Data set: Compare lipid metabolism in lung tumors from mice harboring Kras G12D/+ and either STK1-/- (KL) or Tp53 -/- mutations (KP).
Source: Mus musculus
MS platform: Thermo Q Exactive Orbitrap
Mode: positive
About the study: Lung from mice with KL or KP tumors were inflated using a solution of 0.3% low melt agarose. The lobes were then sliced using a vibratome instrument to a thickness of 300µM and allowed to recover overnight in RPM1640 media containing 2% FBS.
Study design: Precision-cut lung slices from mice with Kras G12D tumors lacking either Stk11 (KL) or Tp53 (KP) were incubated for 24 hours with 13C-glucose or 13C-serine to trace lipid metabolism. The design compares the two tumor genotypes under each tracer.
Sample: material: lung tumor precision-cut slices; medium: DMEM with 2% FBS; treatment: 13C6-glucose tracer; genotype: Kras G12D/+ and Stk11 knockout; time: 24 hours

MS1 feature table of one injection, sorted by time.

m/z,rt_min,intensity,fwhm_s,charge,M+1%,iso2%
1001.815,14.60,1.1e6,16,-,-,-
838.713,14.60,1.0e6,7,1,53,-
660.678,14.61,2.0e6,6,1,63,-
659.674,14.61,9.7e5,6,-,-,-
733.599,14.62,5.1e6,6,1,45,58
916.676,14.62,1.6e6,7,1,50,-
629.550,14.63,3.7e6,7,1,48,-
658.610,14.63,8.7e5,6,1,52,-
854.760,14.63,8.2e5,13,-,-,-
897.705,14.64,5.7e6,8,1,51,29
677.547,14.64,2.3e6,6,1,48,-
959.827,14.64,8.8e5,17,-,-,-
655.566,14.64,5.2e6,6,1,48,-
996.801,14.64,2.5e6,17,-,-,-
826.634,14.64,1.2e6,13,1,54,-
694.670,14.65,8.0e5,7,-,-,-
666.603,14.66,1.9e6,15,1,44,-
947.879,14.67,2.9e6,23,-,-,-
999.811,14.68,3.0e6,17,1,56,-
924.724,14.69,8.2e5,14,-,-,-
959.862,14.69,7.8e5,27,-,-,-
622.577,14.70,1.2e6,8,-,-,-
906.789,14.71,4.3e6,19,1,53,-
892.677,14.71,2.8e6,7,1,53,-
948.882,14.71,2.2e6,21,1,35,-
607.566,14.71,1.9e6,7,1,50,-
663.648,14.71,1.4e6,6,1,31,-
832.679,14.71,8.9e5,11,1,60,-
921.712,14.72,3.1e6,36,-,-,-
1006.879,14.72,2.2e6,42,-,-,-
878.723,14.72,1.3e6,9,1,74,-
1004.865,14.72,1.1e6,20,1,73,-
923.724,14.72,1.1e6,16,-,-,-
645.637,14.72,9.0e5,6,-,-,-
1008.879,14.72,7.5e5,26,-,-,-
950.810,14.73,2.8e6,13,-,-,-
927.820,14.73,2.7e6,16,-,-,-
624.592,14.73,2.6e6,16,-,-,-
907.754,14.73,2.4e6,18,-,-,-
589.555,14.73,1.4e6,9,-,-,-
